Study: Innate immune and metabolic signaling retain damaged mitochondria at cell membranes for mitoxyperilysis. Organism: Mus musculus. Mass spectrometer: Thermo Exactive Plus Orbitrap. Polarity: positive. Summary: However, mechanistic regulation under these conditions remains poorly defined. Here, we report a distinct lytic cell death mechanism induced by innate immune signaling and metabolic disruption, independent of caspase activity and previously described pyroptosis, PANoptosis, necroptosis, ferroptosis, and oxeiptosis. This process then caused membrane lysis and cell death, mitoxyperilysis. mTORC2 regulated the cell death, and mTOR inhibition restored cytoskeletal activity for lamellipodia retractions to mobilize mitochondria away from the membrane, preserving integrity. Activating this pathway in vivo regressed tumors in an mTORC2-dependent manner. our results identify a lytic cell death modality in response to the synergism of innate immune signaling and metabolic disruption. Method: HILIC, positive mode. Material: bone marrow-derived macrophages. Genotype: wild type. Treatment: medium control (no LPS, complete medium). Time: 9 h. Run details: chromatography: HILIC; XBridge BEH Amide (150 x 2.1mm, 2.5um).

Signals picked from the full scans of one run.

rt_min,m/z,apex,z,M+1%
8.64,107.9667,2.3e5,-,-
8.68,706.5359,2.1e6,1,41
8.68,388.2532,5.1e5,-,-
8.68,393.2086,3.5e5,-,-
8.68,254.2221,2.8e5,-,-
8.72,136.0618,2.0e6,1,4
8.72,521.3349,8.7e5,1,30
8.72,116.0818,6.0e5,-,-
8.72,733.5551,5.3e5,-,-
8.72,314.0910,5.1e5,-,-
8.72,485.3578,4.9e5,1,32
8.72,340.0464,4.5e5,-,-
8.72,728.5183,4.4e5,1,45
8.72,336.0523,2.8e5,-,-
8.72,168.9541,2.6e5,-,-
8.76,243.1824,2.7e5,-,-
8.76,713.0647,2.4e5,-,-
8.80,338.0494,5.7e5,-,-
8.80,195.1226,4.7e5,-,-
8.80,432.2796,3.1e5,-,-
8.80,758.5665,2.8e5,1,45
8.80,692.5201,2.5e5,1,56
8.84,217.1044,1.1e6,-,-
8.84,678.5042,1.0e6,1,40
8.84,261.1303,6.8e5,-,-
8.84,135.0804,6.2e5,-,-
8.91,81.0447,3.2e6,-,-
8.91,85.0396,3.0e6,-,-
8.91,99.0552,1.2e6,-,-
8.91,194.0811,8.0e5,-,-
8.91,76.0392,7.8e5,-,-
8.91,239.1485,5.8e5,-,-
8.91,408.2120,3.4e5,-,-
8.91,238.0446,3.1e5,-,-
8.91,700.4865,2.5e5,1,41
8.91,151.0964,2.5e5,-,-
8.91,585.3737,2.4e5,-,-
8.95,344.2059,2.0e6,1,16
8.95,321.1300,1.6e6,1,15
8.95,135.0804,1.0e6,-,-
8.95,299.1481,9.0e5,-,-
8.95,120.0655,8.0e5,-,-
8.95,165.0756,7.0e5,-,-
8.95,284.2060,2.2e5,-,-
8.99,700.5697,9.6e5,1,43
8.99,722.5517,7.4e5,1,43
8.99,173.0784,7.3e5,-,-
8.99,250.0929,5.6e5,-,-
8.99,305.1562,4.1e5,-,-
8.99,682.5587,2.6e5,-,-
8.99,300.2009,2.4e5,-,-
9.03,490.2429,2.8e5,-,-
9.11,138.9064,1.6e6,-,-
9.11,254.8232,1.5e6,-,-
9.11,196.8650,1.5e6,-,-
9.11,258.8172,9.3e5,-,-
9.11,96.9218,5.7e5,-,-
9.11,316.7756,5.3e5,-,-
9.11,372.7370,5.2e5,-,-
9.11,374.7341,4.3e5,-,-
9.11,430.6957,2.7e5,-,-
9.11,370.7401,2.4e5,-,-
9.16,256.8202,1.9e6,-,-
9.16,140.9035,1.2e6,-,-
9.16,336.1083,1.0e6,-,-
9.16,314.7786,7.5e5,-,-
9.16,343.0047,4.8e5,-,-
9.16,312.7815,4.8e5,-,-
9.16,200.8591,4.1e5,-,-
9.16,432.6928,2.7e5,-,-
9.16,341.0076,2.6e5,-,-
9.16,218.9695,2.6e5,-,-
9.16,711.0677,2.5e5,-,-
9.19,198.8620,1.3e6,-,-
9.19,338.0493,7.7e5,-,-
9.19,127.0502,6.8e5,-,-
9.19,340.0464,6.1e5,-,-
9.19,336.0524,4.0e5,-,-
9.19,345.0017,4.0e5,-,-
9.19,179.0404,3.6e5,-,-
9.19,177.0434,3.4e5,-,-
9.19,713.0645,2.4e5,-,-
9.23,150.0549,1.8e6,1,8
9.23,314.3409,4.3e5,-,-
9.23,311.1052,2.9e5,-,-
9.27,168.0654,2.8e6,1,8
9.27,408.1943,2.2e6,1,29
9.27,393.1582,1.2e6,1,16
9.27,114.0372,5.0e5,-,-
9.27,627.5330,3.4e5,1,45
9.27,213.1959,3.0e5,-,-
9.27,307.1103,2.8e5,-,-
9.31,488.3001,1.5e6,1,33
9.31,379.0690,1.2e6,1,18
9.31,603.5338,1.1e6,1,44
9.31,415.2106,8.8e5,1,26
9.31,460.2687,6.9e5,-,-
9.31,437.0276,3.6e5,-,-
9.31,201.0886,3.4e5,-,-
9.31,473.2637,3.4e5,-,-
9.31,373.0609,2.9e5,-,-
9.31,193.1311,2.6e5,-,-
9.35,885.5433,7.9e5,1,52
9.35,384.7711,6.3e5,-,-
9.35,183.0992,6.1e5,-,-
9.35,526.3608,4.4e5,2,75
9.35,115.0502,4.2e5,-,-
9.35,121.0396,4.1e5,-,-
9.35,365.1925,3.3e5,-,-
9.35,425.2137,2.9e5,-,-
9.35,880.5881,2.6e5,1,57
9.35,441.2968,2.5e5,-,-
9.39,605.5503,2.5e5,1,53
9.39,139.0502,2.4e5,-,-
9.47,577.5180,1.1e6,1,40
9.47,859.5273,7.2e5,1,47
9.47,575.5023,4.7e5,1,40
9.47,667.9489,4.0e5,2,78
9.47,74.1131,3.7e5,-,-
9.47,857.5115,3.4e5,1,53
9.47,113.0709,2.6e5,-,-
9.51,881.5100,3.3e5,1,62
9.51,549.4876,3.1e5,1,40
9.51,837.5443,2.8e5,1,39
9.51,521.3348,2.7e5,-,-
9.51,445.6351,2.5e5,3,96
9.51,132.0767,2.4e5,-,-
9.55,130.0862,2.5e6,1,6
9.55,385.2728,5.1e5,-,-
9.55,579.2680,3.5e5,-,-
9.55,831.4970,2.7e5,1,64
9.55,146.0924,2.4e5,-,-
9.59,199.1804,4.9e5,-,-
9.59,540.0286,2.6e5,3,54
9.63,281.0948,3.2e6,1,13
9.63,132.1019,6.0e5,-,-
9.63,305.1522,4.9e5,-,-
9.63,812.5394,4.2e5,1,49
9.63,493.2918,4.0e5,-,-
9.63,327.1341,3.8e5,-,-
9.63,341.3040,3.3e5,-,-
9.63,378.2412,2.4e5,-,-
9.67,533.2847,2.5e6,1,28
9.67,555.2657,1.0e6,1,21
9.67,240.2066,7.0e5,1,14
9.67,511.3026,6.5e5,-,-
9.67,74.0796,3.8e5,-,-
9.67,196.9796,3.4e5,-,-
9.67,74.1135,3.2e5,-,-
9.67,394.1962,3.0e5,-,-
9.67,325.0585,2.8e5,-,-
9.67,362.1735,2.8e5,-,-
9.67,166.0862,2.7e5,-,-
9.67,613.2235,2.7e5,-,-
9.67,556.3595,2.5e5,-,-
9.71,144.9821,3.0e6,1,4
9.71,161.0184,9.5e5,-,-
9.71,187.1439,7.6e5,-,-
9.71,103.9555,4.1e5,-,-
9.71,174.9977,3.5e5,-,-
9.71,217.9855,2.9e5,-,-
9.71,148.0967,2.9e5,-,-
9.71,337.2727,2.3e5,-,-
9.75,774.5400,3.1e5,1,51
9.75,163.0341,2.5e5,-,-
9.79,104.9923,2.9e6,-,-
9.79,748.5243,5.7e5,1,43
9.79,776.5562,4.1e5,-,-
9.79,313.2729,4.1e5,-,-
9.79,182.1903,3.7e5,-,-
9.79,186.9953,3.1e5,-,-
9.79,121.9661,2.8e5,-,-
9.79,810.5978,2.5e5,1,59
9.83,258.2786,1.4e6,1,14
9.83,750.5400,6.6e5,1,47
9.83,311.2573,4.6e5,-,-
9.83,752.5563,3.8e5,1,51
9.83,585.3736,2.9e5,1,33
9.83,746.5067,2.8e5,1,44
9.83,772.5223,2.2e5,1,47
9.87,786.5980,3.0e6,1,47
9.87,271.2625,8.3e5,-,-
9.87,724.5248,7.4e5,1,41
9.87,808.5811,5.5e5,1,63
9.87,784.5836,4.8e5,1,48
9.87,293.1901,4.4e5,2,33
9.87,192.0687,4.3e5,-,-
9.87,236.0324,3.2e5,-,-
9.87,125.0709,3.1e5,-,-
9.87,74.0798,2.7e5,-,-
9.87,744.5883,2.4e5,-,-
9.87,726.5425,2.2e5,-,-
9.91,758.5664,1.9e6,1,45
9.91,138.0913,1.5e6,-,-
9.91,782.5647,8.5e5,1,53
9.91,144.0655,4.5e5,-,-
9.91,768.5504,4.1e5,1,49
9.91,728.5571,3.5e5,1,47
9.91,780.5488,3.4e5,-,-
9.95,183.1622,2.3e6,-,-
9.95,702.5410,1.1e6,1,44
9.95,746.6040,6.7e5,1,54
9.95,754.5328,6.0e5,1,52
9.95,718.5722,4.6e5,1,43
9.95,730.5365,3.9e5,-,-
9.95,194.1538,3.0e5,-,-
9.95,730.5727,2.5e5,1,41
9.95,700.5252,2.2e5,-,-
9.99,734.5685,1.4e6,1,45
9.99,744.5520,1.0e6,1,44
9.99,746.5682,8.1e5,1,46
9.99,704.5202,6.8e5,1,47
9.99,185.1591,6.7e5,-,-
9.99,766.5336,3.8e5,1,37
9.99,272.1309,3.3e5,-,-
10.03,706.5360,2.4e6,1,44
10.03,718.5361,7.2e5,1,41
10.03,720.5528,3.2e5,1,55
10.03,728.5181,2.7e5,-,-
10.03,716.5205,2.6e5,-,-
10.03,219.1336,2.2e5,-,-
10.07,678.5041,7.0e5,-,-
10.07,690.5046,2.8e5,-,-
10.07,528.1795,2.2e5,-,-
10.07,291.1154,2.2e5,-,-
10.11,705.5883,2.8e6,1,44
10.11,152.0705,2.7e6,-,-
10.11,155.1542,1.8e6,1,11
10.11,811.6665,3.2e5,1,63
10.11,727.5705,3.1e5,-,-
10.11,530.2870,2.9e5,-,-
10.11,508.3030,2.4e5,-,-
10.11,217.1544,2.4e5,-,-
10.11,256.8499,2.3e5,-,-
10.15,323.1085,1.8e6,1,13
10.15,150.0583,1.2e6,-,-
10.15,785.6503,8.4e5,1,47
10.15,368.1663,5.9e5,-,-
10.15,345.0905,5.1e5,-,-
10.15,134.0600,4.9e5,-,-
10.15,396.1976,4.3e5,-,-
10.15,381.1615,2.8e5,-,-
10.15,426.1684,2.3e5,-,-
10.15,339.1363,2.2e5,-,-
10.19,309.1259,1.4e6,1,20
10.19,123.0790,1.2e6,-,-
10.19,184.0730,9.1e5,-,-
10.23,338.4203,2.8e5,-,-
10.23,338.6211,2.7e5,-,-
10.27,731.6040,2.6e6,1,44
10.27,243.1824,8.7e5,2,34
10.27,352.2301,4.1e5,-,-
10.27,281.7849,3.9e5,-,-
10.27,729.5882,3.5e5,1,40
10.27,753.5842,2.9e5,1,47
10.31,230.2474,2.3e6,1,15
10.31,226.1910,2.2e6,1,14
10.31,428.3725,1.3e6,1,24
10.31,124.9998,1.1e6,-,-
10.31,717.5880,1.0e6,1,54
10.31,726.0562,9.1e5,-,-
10.31,240.0452,6.7e5,-,-
10.31,841.4703,6.4e5,1,52
10.31,754.5329,5.7e5,2,72
10.31,485.3578,5.0e5,1,36
10.31,784.0141,4.1e5,1,61
10.31,813.4916,2.9e5,2,51
10.31,468.9704,2.7e5,3,78
10.31,147.0763,2.6e5,-,-
10.31,702.9513,2.6e5,-,-
10.31,164.1390,2.4e5,-,-
10.31,481.3395,2.3e5,-,-
10.35,783.5124,2.5e6,1,41
10.35,426.3568,2.0e6,1,26
10.35,761.6243,7.4e5,1,43
10.35,463.3287,5.5e5,-,-
10.35,351.9792,5.2e5,2,34
10.35,420.3180,4.8e5,-,-
10.35,723.5390,4.7e5,1,41
10.35,479.3237,3.7e5,-,-
10.35,404.2350,3.0e5,-,-
10.35,741.5283,2.9e5,-,-
10.35,216.1955,2.4e5,-,-
10.35,281.9855,2.3e5,-,-
10.39,118.0861,1.0e6,-,-
10.39,711.5383,5.7e5,1,51
10.39,281.1848,5.2e5,2,25
10.43,697.5228,1.0e6,1,34
10.43,374.5773,5.2e5,3,58
10.43,561.3624,2.8e5,2,62
10.47,437.1925,1.3e6,-,-
10.47,135.0803,7.4e5,-,-
10.47,343.2945,3.0e5,-,-
10.51,434.3389,3.7e5,-,-
10.51,281.4357,3.5e5,-,-
10.55,508.3753,5.4e5,-,-
10.55,494.3597,4.7e5,1,32
10.55,398.3254,3.0e5,-,-
10.55,181.1698,2.7e5,-,-
10.55,153.0738,2.7e5,-,-
10.59,836.5395,1.0e6,-,-
10.59,858.5216,3.3e5,-,-
10.59,71.0849,3.2e5,-,-
10.59,408.2118,3.0e5,-,-
10.59,862.6209,3.0e5,-,-
10.59,141.1021,2.5e5,-,-
10.63,316.2109,9.1e5,-,-
10.63,430.2426,8.5e5,-,-
10.63,382.2001,7.9e5,-,-
10.63,663.4521,6.1e5,1,49
10.63,834.5223,3.6e5,-,-
10.63,717.5514,3.2e5,-,-
10.67,372.3098,2.0e6,1,17
10.67,280.1849,1.7e6,3,42
10.67,706.5925,1.2e6,-,-
10.67,419.7738,8.8e5,2,42
10.67,811.6661,8.1e5,1,52
10.67,326.3771,4.9e5,-,-
10.67,194.0810,4.1e5,-,-
10.67,242.0423,2.6e5,-,-
10.67,192.1381,2.6e5,-,-
10.67,349.9571,2.2e5,-,-
10.71,625.5171,2.9e6,1,40
10.71,787.6661,2.6e6,1,52
10.71,480.3441,2.1e6,1,25
10.71,785.6499,1.9e6,1,54
10.71,137.0457,1.1e6,-,-
10.71,759.6340,9.6e5,1,46
10.71,251.0768,8.9e5,-,-
10.71,488.3103,7.8e5,-,-
10.71,799.6658,7.6e5,1,37
10.71,814.5573,5.6e5,1,45
10.71,298.3460,5.0e5,-,-
10.71,153.1385,4.6e5,-,-
10.71,651.5327,3.1e5,-,-
10.71,719.5678,3.0e5,-,-
10.71,786.5251,2.8e5,-,-
10.71,611.5379,2.6e5,-,-
10.74,332.3302,2.9e6,1,29
10.74,887.5613,2.4e6,1,39
10.74,629.5488,1.9e6,1,47
10.74,717.5878,1.5e6,1,49
10.74,788.5405,1.5e6,1,54
10.74,360.3615,9.1e5,1,36
10.74,552.4021,8.3e5,-,-
10.74,270.3148,8.0e5,1,23
10.74,566.4534,5.6e5,-,-
10.74,257.1894,4.4e5,-,-
10.74,340.3200,4.3e5,-,-
10.74,653.5487,3.8e5,-,-
10.74,811.5268,2.5e5,-,-
10.74,615.5329,2.4e5,-,-
10.74,178.1225,2.2e5,-,-
10.78,725.5543,3.1e6,1,40
10.78,701.5568,2.3e6,1,38
10.78,599.5025,1.1e6,1,56
10.78,486.2947,6.1e5,1,37
10.78,760.5090,4.7e5,1,45
10.78,882.5152,2.8e5,1,83
10.82,689.5564,2.8e6,1,46
10.82,304.2990,1.8e6,1,29
10.82,124.9997,1.2e6,-,-
10.82,212.1755,7.7e5,-,-
10.82,550.3863,7.4e5,-,-
10.82,452.3127,6.0e5,-,-
10.82,342.3356,5.2e5,-,-
10.82,538.3861,5.1e5,-,-
10.82,240.2682,5.0e5,-,-
10.82,876.5562,4.7e5,-,-
10.82,298.2482,2.3e5,-,-
10.86,123.0790,3.1e6,-,-
10.86,400.3410,2.8e6,-,-
10.86,460.2790,2.8e6,-,-
10.86,762.5245,2.5e6,-,-
10.86,546.3528,2.3e6,1,29
10.86,82.0525,2.0e6,-,-
10.86,880.5876,1.8e6,1,45
10.86,336.3130,1.3e6,1,18
10.86,863.5607,1.2e6,1,44
10.86,71.0854,1.2e6,-,-
10.86,81.0447,1.0e6,-,-
10.86,601.5185,9.5e5,1,48
10.86,784.5065,6.4e5,-,-
10.86,242.1833,6.0e5,-,-
10.86,538.4226,5.5e5,-,-
10.86,86.0961,4.9e5,-,-
10.86,810.5231,4.4e5,-,-
10.86,482.2608,4.1e5,-,-
10.86,354.3494,3.9e5,-,-
10.86,505.5215,3.9e5,-,-
10.86,878.5723,3.9e5,-,-
10.86,568.3385,3.4e5,-,-
10.86,271.2050,3.0e5,-,-
10.86,274.2734,2.7e5,-,-
10.86,776.5403,2.7e5,-,-
10.86,179.0636,2.4e5,-,-
10.90,885.5437,1.6e6,1,52
10.90,791.5596,1.6e6,1,29
10.90,214.1697,7.2e5,-,-
10.90,243.1738,5.5e5,-,-
